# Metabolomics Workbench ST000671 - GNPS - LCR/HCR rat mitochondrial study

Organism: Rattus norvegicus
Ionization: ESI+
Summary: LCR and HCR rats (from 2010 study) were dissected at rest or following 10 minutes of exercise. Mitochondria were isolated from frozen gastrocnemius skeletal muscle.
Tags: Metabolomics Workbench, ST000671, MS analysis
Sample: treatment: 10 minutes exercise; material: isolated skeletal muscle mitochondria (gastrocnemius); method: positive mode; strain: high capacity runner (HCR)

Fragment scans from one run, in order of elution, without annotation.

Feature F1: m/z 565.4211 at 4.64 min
509.184/100; 453.122/27; 223.051/26; 279.116/15; 335.178/11; 271.203/8; 565.420/5; 397.059/5; 215.141/5; 297.127/4; 241.063/4; 413.324/4; 431.331/3; 563.434/3; 205.041/3; 175.017/2; 213.162/2

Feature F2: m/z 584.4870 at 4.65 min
584.487/100; 441.321/29; 315.185/18; 567.238/16; 567.460/10; 441.338/10; 135.084/8; 291.227/8; 567.411/7; 567.290/5; 432.330/4; 233.189/4; 133.084/4; 121.064/3; 433.327/3; 177.109/3; 567.438/2; 103.064/2; 343.215/1; 165.090/1

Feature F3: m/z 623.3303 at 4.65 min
511.191/100; 567.251/81; 510.188/58; 455.131/27; 566.251/20; 224.056/19; 454.126/18; 223.051/18; 336.183/14; 272.209/12; 280.119/12; 279.119/12; 335.174/11; 509.185/9; 434.166/8; 216.144/7; 337.181/7; 225.057/6; 435.160/6; 281.124/6; 453.121/6; 433.162/5; 271.198/5; 273.210/4; 621.310/4; 215.142/4; 398.065/4; 175.013/4

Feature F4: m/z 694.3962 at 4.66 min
694.399/100; 621.306/71; 565.246/16; 579.538/12; 509.189/8; 74.099/8; 509.172/3; 579.514/3; 335.170/3; 453.132/2; 433.176/2; 453.105/2; 433.150/2; 335.204/2

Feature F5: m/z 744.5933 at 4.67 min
744.597/100; 643.287/16; 727.554/8; 447.258/8; 622.323/8; 615.456/8; 559.379/6; 621.307/3; 603.536/3; 445.427/3; 277.223/2; 89.063/2; 615.435/2; 727.596/2; 123.057/1; 165.089/1; 124.088/1; 121.062/1; 735.943/1; 133.090/1; 123.085/1; 184.071/1; 510.183/1; 122.086/1

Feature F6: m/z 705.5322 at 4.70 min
645.295/100; 705.531/87; 644.289/17; 621.305/4

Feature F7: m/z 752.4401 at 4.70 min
752.444/100; 132.138/83; 735.492/50; 233.191/12; 277.222/12; 133.086/11; 177.112/9; 735.526/8; 303.236/6; 175.099/5; 89.063/4; 86.098/4; 163.112/4; 211.134/3

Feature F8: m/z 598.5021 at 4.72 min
598.503/100; 581.250/51; 427.298/34; 315.173/24; 469.371/15; 441.318/13; 305.251/8; 121.067/7; 89.059/4; 581.454/4

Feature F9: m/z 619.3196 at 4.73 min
565.243/100; 489.326/93; 509.171/57; 377.207/49; 233.190/39

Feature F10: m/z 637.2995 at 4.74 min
621.308/100; 565.245/32; 509.185/31; 335.176/10; 453.121/8; 279.116/7; 271.203/5; 622.322/3; 433.158/3

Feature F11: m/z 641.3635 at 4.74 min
624.318/100; 512.192/15; 568.255/14; 511.192/11; 623.315/10; 567.254/6; 455.126/4; 456.131/3

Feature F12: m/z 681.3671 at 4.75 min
621.309/100; 509.185/32; 565.247/25; 453.122/8; 335.177/6; 279.113/5; 681.370/4; 271.204/4; 223.051/4

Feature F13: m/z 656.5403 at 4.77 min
656.545/100; 471.327/18; 583.457/15; 527.390/14; 359.205/11; 471.344/11; 639.430/10; 639.321/9; 639.508/8; 133.088/6; 639.357/6; 639.294/6; 165.089/5; 277.216/5; 415.256/4; 415.279/4; 121.066/4; 526.176/4; 383.238/3; 177.111/2; 527.211/1; 89.060/1; 221.142/1

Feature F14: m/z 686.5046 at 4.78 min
686.496/100; 645.295/84; 626.317/29; 644.298/10; 626.339/8; 645.343/4; 233.193/3; 165.085/3; 277.212/2

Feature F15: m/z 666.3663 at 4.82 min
666.368/100; 621.312/63; 565.259/8; 509.186/7; 649.441/5; 279.109/2; 621.351/2; 433.152/2; 453.129/2; 565.239/2; 321.036/2; 271.205/2; 215.141/1

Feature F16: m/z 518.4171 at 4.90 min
100.115/100; 518.424/80; 83.086/12

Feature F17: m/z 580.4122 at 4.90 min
580.413/100; 121.067/3; 209.110/3; 147.076/2; 57.083/2; 87.043/1; 277.215/1

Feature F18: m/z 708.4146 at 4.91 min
708.413/100; 88.114/26; 691.457/13; 277.218/3; 177.109/2; 133.087/2; 621.310/2; 579.341/2; 88.077/2; 321.234/2; 89.061/1; 265.158/1; 233.189/1; 309.198/1; 279.158/1; 121.069/1; 579.307/1; 706.175/1; 706.231/1

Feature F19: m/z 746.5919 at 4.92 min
364.251/100; 88.116/54; 383.261/48; 574.500/45; 356.281/28; 711.498/20; 303.189/20; 88.108/14; 744.164/10; 729.441/10; 605.466/9; 184.070/5

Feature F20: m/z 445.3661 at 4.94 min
428.310/100; 315.186/39; 316.186/38; 307.307/10; 315.173/10; 427.348/9; 122.066/3

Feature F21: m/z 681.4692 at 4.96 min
621.308/100; 681.466/45; 565.247/38; 509.185/23; 335.175/5; 215.145/4; 223.050/3; 479.171/3; 335.195/3; 59.063/3

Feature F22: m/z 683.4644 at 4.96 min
683.462/100; 623.316/32; 666.328/4; 59.065/3; 567.271/3; 610.301/2; 88.120/1; 133.087/1

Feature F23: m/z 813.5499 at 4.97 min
813.549/100; 778.486/4; 177.112/1

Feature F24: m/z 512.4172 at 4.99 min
271.150/100; 133.087/82; 327.187/61; 165.093/26; 383.292/13

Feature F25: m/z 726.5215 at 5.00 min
726.511/100; 184.066/5; 161.092/2; 88.107/1; 88.115/1

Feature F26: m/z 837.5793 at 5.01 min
837.571/100; 444.322/5; 619.324/4; 147.080/2; 57.070/1

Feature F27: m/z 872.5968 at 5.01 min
872.549/100; 872.588/51; 872.513/42; 872.454/17; 872.661/14; 872.467/10; 873.075/7; 872.483/7; 872.264/3

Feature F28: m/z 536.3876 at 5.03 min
536.388/100; 57.071/4; 359.196/3; 147.077/3; 485.229/2

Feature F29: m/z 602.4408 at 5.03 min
602.439/100; 361.162/23; 473.288/14; 277.215/7; 233.185/5; 177.094/5; 165.087/5; 335.225/4; 121.067/4; 149.098/3; 263.211/1; 209.112/1; 165.094/1; 133.066/1

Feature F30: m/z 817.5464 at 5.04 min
817.544/100; 688.393/37; 219.174/29; 744.461/15; 632.331/11; 526.291/9; 576.267/9; 470.224/9; 163.112/7; 800.510/6; 179.106/5; 800.545/5; 364.182/3; 582.349/2; 203.142/2; 235.169/2; 308.120/2; 452.223/1; 217.156/1; 318.180/1; 161.094/1; 670.407/1
